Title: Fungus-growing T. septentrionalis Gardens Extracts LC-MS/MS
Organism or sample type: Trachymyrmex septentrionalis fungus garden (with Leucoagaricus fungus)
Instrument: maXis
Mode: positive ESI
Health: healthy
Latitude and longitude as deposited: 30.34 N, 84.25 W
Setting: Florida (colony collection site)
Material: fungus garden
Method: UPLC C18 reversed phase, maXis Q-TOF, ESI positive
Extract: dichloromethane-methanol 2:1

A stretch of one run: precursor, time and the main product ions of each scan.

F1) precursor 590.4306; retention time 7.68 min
117.089[0.91] | 133.983[0.25] | 157.115[0.42] |
173.115[0.43] | 175.130[0.42] | 189.122[0.32] |
216.139[0.28] | 216.171[0.40] | 233.169[0.26] |
280.149[0.28] | 311.223[0.29] | 388.246[0.28] |
478.244[0.30] | 530.344[1.00] | 531.349[0.52] |
587.385[0.24] | 588.219[0.26] | 588.345[0.49]

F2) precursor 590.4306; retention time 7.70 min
108.086[0.34] | 115.075[0.48] | 117.091[0.85] |
157.122[0.33] | 175.129[1.00] | 216.171[0.30] |
234.141[0.35] | 245.046[0.30] | 280.150[0.51] |
322.166[0.41] | 336.245[0.31] | 386.252[0.32] |
470.325[0.41] | 478.221[0.30] | 507.132[0.30] |
530.346[0.89] | 588.339[0.78] | 588.379[0.49]

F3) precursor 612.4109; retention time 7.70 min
115.073[0.03] | 157.105[0.03] | 179.179[0.02] |
213.171[0.02] | 232.149[0.03] | 289.176[0.03] |
296.171[0.02] | 305.233[0.03] | 331.209[0.04] |
340.207[0.04] | 387.236[0.02] | 390.243[0.02] |
445.278[0.02] | 505.328[0.05] | 507.376[0.02] |
529.393[0.02] | 563.379[0.03] | 612.413[1.00]

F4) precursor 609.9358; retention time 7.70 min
99.002[0.43] | 99.078[0.39] | 158.969[0.39] |
177.089[0.38] | 233.181[0.40] | 251.131[0.40] |
305.137[0.40] | 389.253[0.60] | 430.081[0.44] |
447.296[0.47] | 508.302[0.49] | 549.334[0.62] |
564.371[0.41] | 607.253[1.00] | 607.341[0.60] |
608.266[0.62] | 608.326[0.38] | 608.369[0.44]

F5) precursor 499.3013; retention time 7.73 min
121.102[0.02] | 171.097[0.02] | 179.213[0.02] |
204.136[0.02] | 206.168[0.01] | 218.123[0.03] |
220.224[0.02] | 236.122[0.03] | 236.191[0.02] |
237.025[0.01] | 274.106[0.01] | 303.161[0.02] |
330.177[0.02] | 335.220[0.22] | 336.226[0.05] |
380.932[0.01] | 442.286[0.02] | 499.303[1.00]

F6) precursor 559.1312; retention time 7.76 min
168.055[0.12] | 169.099[0.11] | 171.113[0.15] |
173.089[0.12] | 200.093[0.11] | 209.040[0.12] |
228.044[0.16] | 235.067[0.13] | 241.153[0.12] |
299.065[0.19] | 301.057[0.23] | 315.123[0.12] |
331.261[0.10] | 332.872[0.09] | 358.063[0.11] |
475.244[0.11] | 500.339[0.10] | 559.130[1.00]

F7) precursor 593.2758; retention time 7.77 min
99.083[0.22] | 109.097[0.14] | 115.076[0.21] |
190.131[0.17] | 241.106[0.17] | 242.132[0.12] |
281.109[0.13] | 294.107[0.13] | 311.164[0.14] |
460.219[0.19] | 463.837[0.15] | 533.250[1.00] |
534.258[0.23] | 554.351[0.17] | 575.275[0.12] |
591.254[0.41] | 591.331[0.14] | 593.282[0.87]

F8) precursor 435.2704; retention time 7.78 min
113.962[0.13] | 149.023[0.09] | 165.990[0.05] |
224.123[0.11] | 306.982[0.08] | 323.153[0.22] |
324.277[0.12] | 325.156[0.07] | 355.227[0.05] |
358.368[0.12] | 430.029[0.08] | 432.309[0.13] |
433.302[0.14] | 435.270[1.00]

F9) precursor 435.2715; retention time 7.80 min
137.094[0.07] | 137.128[0.11] | 175.148[0.11] |
193.016[0.32] | 244.131[0.18] | 255.207[0.15] |
282.269[0.12] | 323.142[0.16] | 345.240[0.06] |
390.242[0.05] | 435.270[1.00]

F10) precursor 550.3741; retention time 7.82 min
109.091[0.16] | 149.085[0.15] | 157.091[0.16] |
159.104[0.15] | 175.037[0.17] | 175.115[0.17] |
230.102[0.16] | 235.134[0.15] | 276.153[0.28] |
304.150[0.65] | 304.196[0.21] | 320.206[0.15] |
322.162[0.41] | 378.229[1.00] | 380.256[0.14] |
408.315[0.20] | 480.275[0.14] | 490.360[0.20]

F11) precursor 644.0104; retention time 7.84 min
139.016[0.07] | 197.131[0.07] | 233.134[0.09] |
270.160[0.11] | 309.143[0.09] | 319.126[0.07] |
325.221[0.08] | 348.070[0.09] | 368.742[0.08] |
413.244[0.09] | 431.358[0.07] | 467.313[0.07] |
477.338[0.07] | 523.341[0.07] | 621.394[0.07] |
641.431[0.74] | 641.943[1.00] | 642.444[0.49]

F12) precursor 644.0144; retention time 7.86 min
137.005[0.12] | 147.113[0.05] | 153.002[0.05] |
179.102[0.04] | 201.157[0.05] | 237.071[0.04] |
267.175[0.04] | 312.229[0.05] | 335.271[0.04] |
424.291[0.07] | 506.319[0.05] | 573.821[0.05] |
613.415[0.05] | 624.329[0.05] | 641.439[1.00] |
641.934[0.78] | 642.436[0.13] | 644.010[0.05]

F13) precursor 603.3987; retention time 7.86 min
187.146[0.15] | 200.990[0.14] | 201.001[0.18] |
221.089[0.18] | 224.136[0.18] | 259.138[0.15] |
308.151[0.14] | 325.219[0.47] | 348.189[0.16] |
376.191[0.14] | 395.243[0.15] | 409.268[0.21] |
410.278[0.17] | 463.290[0.16] | 491.267[0.29] |
543.371[0.49] | 601.361[0.17] | 603.391[1.00]

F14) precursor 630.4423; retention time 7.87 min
117.090[0.62] | 157.121[0.34] | 175.132[1.00] |
221.148[0.23] | 233.173[0.41] | 244.141[0.23] |
255.158[0.40] | 300.120[0.21] | 313.205[0.35] |
320.136[0.29] | 331.210[0.39] | 387.231[0.28] |
389.253[0.41] | 447.293[0.50] | 449.313[0.24] |
505.340[0.44] | 552.326[0.21] | 563.377[0.39]

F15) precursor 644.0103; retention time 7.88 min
121.010[0.03] | 181.112[0.06] | 184.085[0.03] |
216.104[0.03] | 249.134[0.04] | 315.208[0.03] |
365.316[0.03] | 391.319[0.04] | 392.275[0.03] |
448.321[0.03] | 525.320[0.03] | 549.469[0.03] |
562.043[0.04] | 641.435[0.71] | 641.936[1.00] |
642.376[0.05] | 642.440[0.41] | 644.005[0.09]

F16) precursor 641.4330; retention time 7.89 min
175.132[0.05] | 209.192[0.03] | 251.184[0.03] |
288.909[0.03] | 293.185[0.03] | 297.165[0.03] |
313.192[0.06] | 329.130[0.05] | 337.070[0.03] |
355.236[0.03] | 423.289[0.04] | 446.302[0.03] |
447.296[0.06] | 557.311[0.03] | 563.369[0.07] |
578.379[0.03] | 639.432[0.04] | 641.433[1.00]

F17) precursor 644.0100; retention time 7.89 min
101.092[0.03] | 139.008[0.03] | 183.076[0.03] |
208.214[0.03] | 217.131[0.03] | 245.072[0.04] |
270.109[0.03] | 285.156[0.04] | 300.155[0.03] |
301.220[0.03] | 332.298[0.03] | 364.857[0.04] |
501.300[0.04] | 586.410[0.03] | 641.435[0.76] |
641.854[0.07] | 641.934[1.00] | 642.437[0.30]

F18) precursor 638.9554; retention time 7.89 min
121.098[0.71] | 138.904[0.58] | 175.113[0.54] |
175.130[0.55] | 243.297[0.58] | 301.141[0.62] |
313.198[0.86] | 332.299[0.68] | 334.154[1.00] |
355.365[0.63] | 389.254[0.87] | 448.292[0.86] |
494.342[0.66] | 503.360[0.53] | 536.938[0.60] |
565.372[0.58] | 636.294[0.63] | 636.400[0.54]

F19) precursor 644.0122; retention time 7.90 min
149.133[0.03] | 183.064[0.03] | 203.087[0.03] |
379.165[0.04] | 415.285[0.03] | 415.765[0.03] |
545.218[0.03] | 566.361[0.03] | 611.910[0.03] |
627.130[0.04] | 633.445[0.03] | 640.066[0.04] |
641.364[0.03] | 641.436[1.00] | 641.678[0.04] |
641.731[0.03] | 641.934[0.88] | 642.437[0.40]

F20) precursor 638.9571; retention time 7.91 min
115.074[0.33] | 117.090[0.64] | 157.108[0.58] |
176.136[0.38] | 233.171[0.40] | 236.100[0.39] |
303.195[0.44] | 332.286[0.40] | 389.252[0.58] |
443.274[0.37] | 447.290[0.46] | 449.362[0.53] |
507.295[0.36] | 563.388[0.50] | 636.286[0.76] |
636.399[1.00] | 637.274[0.40] | 637.402[0.64]

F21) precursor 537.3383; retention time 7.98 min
123.079[0.11] | 138.048[0.10] | 167.065[0.13] |
195.069[0.12] | 208.138[0.24] | 213.073[0.15] |
213.091[0.11] | 236.130[0.29] | 237.114[0.11] |
254.137[0.29] | 279.150[0.11] | 282.276[0.12] |
366.273[0.10] | 421.260[0.18] | 425.221[0.14] |
482.269[0.14] | 535.323[0.11] | 537.344[1.00]

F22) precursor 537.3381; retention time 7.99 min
119.045[0.09] | 137.062[0.13] | 137.136[0.10] |
165.052[0.10] | 167.065[0.10] | 184.069[0.11] |
190.120[0.21] | 212.120[0.10] | 213.077[0.20] |
226.141[0.10] | 236.128[0.36] | 237.105[0.17] |
254.140[0.33] | 279.139[0.10] | 363.182[0.10] |
367.260[0.15] | 535.321[0.17] | 537.343[1.00]

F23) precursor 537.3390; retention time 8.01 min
137.062[0.11] | 151.074[0.10] | 167.067[0.13] |
191.107[0.12] | 195.061[0.12] | 211.061[0.12] |
213.075[1.00] | 215.170[0.09] | 236.130[0.23] |
254.136[0.15] | 282.272[0.12] | 377.185[0.10] |
423.223[0.10] | 425.216[0.12] | 477.329[0.13] |
478.316[0.13] | 535.322[0.22] | 537.346[0.62]

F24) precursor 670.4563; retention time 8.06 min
157.111[0.02] | 172.010[0.02] | 192.196[0.02] |
215.144[0.03] | 233.161[0.02] | 316.204[0.02] |
389.256[0.03] | 393.279[0.02] | 447.289[0.03] |
477.292[0.03] | 505.367[0.03] | 568.417[0.03] |
622.031[0.09] | 622.079[0.02] | 623.031[0.04] |
638.453[0.02] | 668.444[0.03] | 670.457[1.00]

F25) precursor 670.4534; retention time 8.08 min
109.099[0.04] | 157.120[0.03] | 175.136[0.03] |
200.088[0.04] | 234.182[0.03] | 240.183[0.04] |
293.101[0.04] | 313.200[0.03] | 319.155[0.03] |
393.243[0.03] | 414.253[0.04] | 563.389[0.03] |
568.410[0.06] | 575.508[0.05] | 622.024[0.11] |
653.223[0.03] | 667.405[0.03] | 670.455[1.00]

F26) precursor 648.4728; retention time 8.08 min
115.076[0.20] | 117.085[0.48] | 131.033[0.23] |
157.121[0.39] | 167.106[0.20] | 173.075[0.29] |
175.134[0.79] | 195.146[0.33] | 218.906[0.20] |
395.236[0.21] | 456.310[0.24] | 478.276[0.35] |
481.719[0.31] | 568.421[0.94] | 587.411[0.21] |
590.402[1.00] | 591.403[0.52] | 646.432[0.82]

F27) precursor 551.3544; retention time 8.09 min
107.080[0.09] | 139.078[0.09] | 163.109[0.13] |
185.081[0.46] | 186.079[0.09] | 209.075[0.08] |
234.150[0.09] | 251.100[0.07] | 269.160[0.11] |
279.141[0.08] | 291.183[0.08] | 328.124[0.09] |
337.112[0.09] | 383.201[0.10] | 391.214[0.08] |
439.222[0.15] | 549.335[0.12] | 551.350[1.00]

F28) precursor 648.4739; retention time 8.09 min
108.084[0.37] | 115.073[0.89] | 117.092[1.00] |
137.132[0.46] | 158.130[0.42] | 175.131[0.62] |
195.149[0.37] | 231.162[0.29] | 251.189[0.31] |
284.149[0.31] | 312.204[0.27] | 367.275[0.40] |
456.289[0.37] | 569.424[0.49] | 590.406[0.58] |
645.452[0.34] | 646.420[0.51] | 646.450[0.35]

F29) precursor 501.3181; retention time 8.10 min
107.048[0.09] | 147.084[0.01] | 149.024[0.01] |
149.054[0.02] | 163.110[0.02] | 164.117[0.01] |
205.124[0.03] | 223.156[0.01] | 226.087[0.01] |
279.130[0.04] | 282.150[0.02] | 284.808[0.02] |
335.229[0.02] | 371.788[0.02] | 416.179[0.01] |
457.271[0.02] | 499.365[0.02] | 501.321[1.00]

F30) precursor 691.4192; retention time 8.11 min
136.117[0.03] | 168.063[0.02] | 227.116[0.02] |
250.113[0.02] | 250.186[0.03] | 266.989[0.02] |
280.135[0.02] | 314.275[0.02] | 381.211[0.02] |
409.272[0.02] | 473.223[0.02] | 507.235[0.02] |
549.495[0.05] | 550.565[0.03] | 551.309[0.02] |
551.495[0.02] | 673.401[0.02] | 691.416[1.00]

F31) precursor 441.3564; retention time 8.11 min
128.057[0.07] | 161.139[0.13] | 164.126[0.05] |
173.132[0.06] | 174.988[0.07] | 193.159[0.08] |
202.999[0.07] | 223.003[0.06] | 230.053[0.03] |
258.192[0.06] | 270.984[0.03] | 328.181[0.04] |
344.143[0.05] | 359.265[0.03] | 387.859[0.10] |
425.326[0.04] | 439.205[0.07] | 441.356[1.00]

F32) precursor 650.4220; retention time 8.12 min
99.082[0.22] | 154.086[0.10] | 175.092[0.12] |
183.066[0.12] | 201.074[0.13] | 284.147[0.55] |
396.278[0.69] | 418.253[0.25] | 456.293[0.35] |
478.277[0.34] | 484.408[0.11] | 530.381[0.20] |
568.424[0.30] | 569.429[0.11] | 590.403[1.00] |
591.403[0.21] | 647.482[0.11] | 650.430[0.37]

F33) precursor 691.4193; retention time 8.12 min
185.076[0.16] | 203.039[0.10] | 222.138[0.12] |
239.234[0.22] | 243.197[0.11] | 308.225[0.12] |
311.272[0.10] | 344.183[0.11] | 363.232[0.11] |
389.213[0.10] | 395.182[0.11] | 405.237[0.09] |
497.972[0.10] | 549.490[0.16] | 551.515[0.10] |
634.403[0.11] | 689.395[0.13] | 691.415[1.00]

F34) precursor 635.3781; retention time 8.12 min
147.069[0.23] | 193.087[0.25] | 209.077[1.00] |
216.140[0.23] | 223.117[0.25] | 251.089[0.81] |
253.102[0.34] | 261.178[0.24] | 267.124[0.23] |
293.170[0.28] | 350.151[0.21] | 351.096[0.28] |
465.251[0.24] | 524.253[0.29] | 575.349[0.27] |
632.415[0.30] | 633.398[0.23] | 633.429[0.28]

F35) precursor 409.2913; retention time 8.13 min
159.121[0.13] | 185.042[0.65] | 186.046[0.12] |
205.073[0.07] | 233.224[0.05] | 246.211[0.10] |
251.182[0.07] | 255.084[0.05] | 266.199[0.09] |
281.282[0.12] | 296.338[0.09] | 297.164[1.00] |
298.170[0.35] | 300.174[0.09] | 308.271[0.04] |
371.206[0.11] | 390.407[0.09] | 409.291[0.81]

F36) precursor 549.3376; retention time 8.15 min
139.074[0.22] | 165.053[0.13] | 167.062[0.13] |
179.100[0.12] | 183.065[0.76] | 185.079[0.25] |
185.105[0.10] | 328.110[0.10] | 346.128[0.11] |
378.191[0.12] | 379.214[0.10] | 436.262[0.11] |
437.204[0.32] | 489.300[0.10] | 490.324[0.12] |
491.334[0.33] | 547.372[0.11] | 549.338[1.00]

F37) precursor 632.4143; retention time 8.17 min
172.133[0.08] | 182.081[0.09] | 218.123[0.08] |
249.106[0.13] | 262.146[0.22] | 290.140[0.14] |
308.143[0.11] | 453.354[0.09] | 458.280[0.09] |
460.270[0.20] | 516.333[0.09] | 520.291[0.14] |
571.387[0.09] | 572.338[0.12] | 572.393[0.27] |
576.387[0.12] | 630.398[0.13] | 632.412[1.00]

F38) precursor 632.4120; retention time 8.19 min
161.143[0.08] | 169.042[0.09] | 192.085[0.07] |
211.093[0.27] | 244.131[0.07] | 262.145[0.19] |
263.133[0.12] | 266.136[0.12] | 293.170[0.20] |
308.155[0.12] | 460.264[0.15] | 516.329[0.12] |
572.388[0.23] | 573.354[0.19] | 573.392[0.09] |
630.281[0.08] | 630.387[0.16] | 632.410[1.00]

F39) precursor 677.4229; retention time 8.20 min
183.115[0.05] | 193.101[0.05] | 219.136[0.13] |
229.125[0.04] | 237.145[0.05] | 265.142[0.26] |
266.150[0.06] | 293.133[0.10] | 311.142[0.06] |
346.163[0.06] | 445.256[0.09] | 505.261[0.08] |
557.375[0.10] | 565.301[0.09] | 617.392[0.24] |
618.406[0.19] | 675.398[0.07] | 677.419[1.00]

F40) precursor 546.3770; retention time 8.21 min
97.107[0.10] | 133.066[0.07] | 137.060[0.14] |
165.082[0.09] | 183.063[0.27] | 183.130[0.06] |
209.132[0.06] | 359.171[0.05] | 377.190[0.06] |
432.227[0.15] | 434.249[0.26] | 437.205[0.07] |
489.308[0.11] | 510.438[0.05] | 543.414[0.18] |
544.358[0.22] | 544.422[0.07] | 546.370[1.00]

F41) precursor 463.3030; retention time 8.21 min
139.034[0.13] | 141.052[0.42] | 141.110[0.16] |
187.146[0.13] | 205.006[0.18] | 221.067[0.15] |
256.862[0.19] | 277.100[0.13] | 337.289[0.09] |
351.171[0.53] | 353.193[0.21] | 371.041[0.11] |
383.106[0.22] | 423.314[0.14] | 426.677[0.15] |
428.423[0.11] | 460.281[0.13] | 463.305[1.00]

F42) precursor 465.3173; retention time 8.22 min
121.030[0.09] | 131.085[0.07] | 139.039[0.08] |
141.052[0.12] | 143.055[0.07] | 165.061[0.07] |
192.098[0.06] | 220.887[0.11] | 315.302[0.09] |
317.184[0.06] | 353.189[0.42] | 354.192[0.08] |
355.202[0.09] | 404.277[0.06] | 409.182[0.09] |
449.119[0.06] | 463.301[0.19] | 465.315[1.00]

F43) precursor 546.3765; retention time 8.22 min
137.064[0.08] | 165.055[0.18] | 183.068[0.20] |
209.084[0.08] | 296.200[0.11] | 324.128[0.08] |
325.095[0.10] | 377.184[0.08] | 378.187[0.12] |
432.231[0.08] | 434.259[0.41] | 435.249[0.09] |
437.203[0.20] | 489.329[0.12] | 493.996[0.12] |
529.423[0.09] | 544.352[0.24] | 546.372[1.00]

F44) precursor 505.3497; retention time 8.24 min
123.110[0.07] | 141.125[0.12] | 172.926[0.07] |
205.085[0.09] | 279.087[0.07] | 282.114[0.09] |
317.177[0.06] | 337.205[0.08] | 356.954[0.11] |
393.222[0.26] | 452.305[0.06] | 464.346[0.08] |
489.354[0.03] | 502.346[0.06] | 503.336[0.33] |
503.407[0.04] | 505.347[1.00]

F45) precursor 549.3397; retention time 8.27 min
95.083[0.14] | 165.056[0.60] | 183.067[0.48] |
185.072[0.15] | 194.128[0.23] | 248.134[0.36] |
265.073[0.17] | 278.054[0.13] | 311.293[0.13] |
376.205[0.20] | 377.184[0.42] | 377.219[0.14] |
378.193[0.20] | 489.314[0.16] | 493.996[0.18] |
546.386[0.31] | 547.376[0.45] | 549.334[1.00]

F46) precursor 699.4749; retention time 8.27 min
107.083[0.08] | 175.126[0.14] | 184.066[0.07] |
186.124[0.10] | 235.116[0.07] | 244.167[0.08] |
291.161[0.08] | 353.190[0.08] | 389.276[0.07] |
421.109[0.10] | 441.282[0.07] | 447.291[0.07] |
563.382[0.07] | 578.512[0.07] | 601.535[0.07] |
603.549[0.09] | 621.424[0.10] | 699.482[1.00]

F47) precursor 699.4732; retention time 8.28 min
116.083[0.05] | 117.091[0.04] | 135.113[0.05] |
184.071[0.10] | 267.134[0.06] | 273.184[0.04] |
306.161[0.04] | 331.221[0.04] | 366.191[0.05] |
385.056[0.04] | 389.350[0.04] | 391.306[0.05] |
430.279[0.04] | 447.293[0.05] | 505.337[0.08] |
631.393[0.04] | 680.614[0.04] | 699.472[1.00]

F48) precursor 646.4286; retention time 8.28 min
216.100[0.08] | 216.141[0.04] | 223.099[0.09] |
234.148[0.29] | 235.155[0.05] | 262.143[0.10] |
280.155[0.12] | 302.141[0.03] | 316.226[0.04] |
422.173[0.04] | 474.280[0.07] | 475.282[0.04] |
534.297[0.13] | 535.310[0.04] | 586.402[0.30] |
587.404[0.09] | 588.408[0.05] | 646.426[1.00]

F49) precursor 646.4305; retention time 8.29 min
189.128[0.05] | 207.141[0.07] | 216.101[0.10] |
234.149[0.30] | 235.153[0.08] | 262.147[0.11] |
280.156[0.23] | 281.161[0.04] | 362.161[0.06] |
391.211[0.03] | 474.290[0.12] | 475.294[0.05] |
534.311[0.17] | 535.312[0.07] | 586.412[0.24] |
587.418[0.12] | 644.409[0.05] | 646.433[1.00]

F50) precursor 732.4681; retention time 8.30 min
184.077[0.55] | 260.162[0.09] | 288.161[0.15] |
304.158[0.08] | 306.175[0.32] | 324.184[0.15] |
500.297[0.07] | 560.324[0.16] | 561.344[0.09] |
589.536[0.08] | 589.577[0.15] | 590.564[0.08] |
592.552[0.08] | 620.349[0.09] | 672.441[0.08] |
673.454[0.08] | 730.453[0.09] | 732.476[1.00]

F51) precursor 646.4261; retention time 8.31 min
188.143[0.04] | 207.134[0.04] | 217.154[0.04] |
234.147[0.30] | 235.156[0.04] | 260.163[0.05] |
262.146[0.09] | 278.137[0.04] | 280.149[0.20] |
362.147[0.08] | 417.236[0.04] | 474.291[0.13] |
476.293[0.05] | 534.296[0.09] | 586.395[0.19] |
587.402[0.11] | 644.400[0.07] | 646.420[1.00]

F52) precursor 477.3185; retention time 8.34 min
153.051[0.23] | 153.103[0.09] | 181.125[0.09] |
208.137[0.11] | 228.176[0.10] | 229.123[0.11] |
292.817[0.06] | 294.193[0.09] | 304.149[0.08] |
306.176[0.07] | 307.184[0.06] | 312.123[0.06] |
365.186[0.20] | 366.191[0.19] | 367.206[0.08] |
392.305[0.09] | 413.341[0.07] | 477.319[1.00]

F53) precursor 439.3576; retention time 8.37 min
109.099[0.24] | 147.090[0.23] | 149.129[0.32] |
165.090[0.27] | 175.145[0.51] | 177.130[0.40] |
180.223[0.23] | 189.168[0.24] | 205.151[0.40] |
206.159[0.25] | 207.170[0.47] | 233.153[1.00] |
233.193[0.69] | 243.206[0.30] | 261.189[0.25] |
275.195[0.25] | 287.237[0.76] | 315.237[0.26]

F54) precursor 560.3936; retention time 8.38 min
190.121[0.22] | 197.081[0.05] | 208.134[0.08] |
234.113[0.11] | 236.127[0.25] | 237.132[0.09] |
252.121[0.08] | 254.136[0.13] | 303.160[0.08] |
305.171[0.11] | 386.226[0.07] | 388.246[0.30] |
448.262[0.21] | 449.267[0.05] | 500.369[0.43] |
501.373[0.11] | 558.372[0.15] | 560.388[1.00]

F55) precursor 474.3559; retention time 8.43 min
105.064[0.02] | 143.091[0.02] | 173.079[0.02] |
187.069[0.02] | 190.050[0.02] | 205.083[0.01] |
210.117[0.02] | 226.138[0.02] | 232.094[0.03] |
250.113[0.03] | 361.204[0.01] | 362.230[0.42] |
363.234[0.04] | 364.239[0.03] | 409.404[0.02] |
417.339[0.01] | 472.329[0.02] | 474.353[1.00]

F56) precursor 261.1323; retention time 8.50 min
150.017[0.10] | 154.074[0.11] | 167.105[0.11] |
176.100[0.10] | 215.107[0.09] | 261.131[1.00]

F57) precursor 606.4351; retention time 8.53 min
199.108[0.16] | 217.122[0.32] | 235.127[0.37] |
236.135[0.17] | 245.113[0.17] | 258.153[0.44] |
259.149[0.14] | 276.159[1.00] | 294.164[0.14] |
304.154[0.15] | 316.193[0.13] | 322.161[0.87] |
336.181[0.62] | 364.193[0.14] | 434.278[0.24] |
435.280[0.15] | 494.307[0.21] | 606.437[0.82]

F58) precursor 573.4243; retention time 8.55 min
177.088[0.78] | 193.119[0.25] | 204.114[0.11] |
207.140[0.12] | 221.044[0.11] | 221.115[0.16] |
226.122[0.16] | 247.105[0.29] | 248.096[0.15] |
306.205[0.15] | 309.201[0.15] | 331.243[0.20] |
337.232[0.33] | 345.969[0.12] | 359.225[0.15] |
461.297[0.30] | 513.395[0.11] | 573.417[1.00]

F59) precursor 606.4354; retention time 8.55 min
190.124[0.17] | 217.122[0.34] | 218.125[0.08] |
234.146[0.10] | 235.134[0.27] | 236.132[0.08] |
258.149[0.56] | 259.151[0.13] | 276.159[1.00] |
277.162[0.26] | 322.165[0.78] | 336.179[0.42] |
364.171[0.14] | 382.190[0.13] | 434.288[0.36] |
435.288[0.11] | 494.297[0.09] | 606.436[0.41]

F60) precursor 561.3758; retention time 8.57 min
137.134[0.06] | 185.135[0.10] | 190.120[0.06] |
205.084[0.06] | 211.128[0.06] | 235.124[0.06] |
237.108[0.42] | 238.117[0.25] | 246.148[0.07] |
255.123[0.13] | 423.313[0.07] | 431.345[0.06] |
449.241[0.15] | 450.252[0.07] | 499.350[0.06] |
558.436[0.09] | 559.375[0.08] | 561.376[1.00]
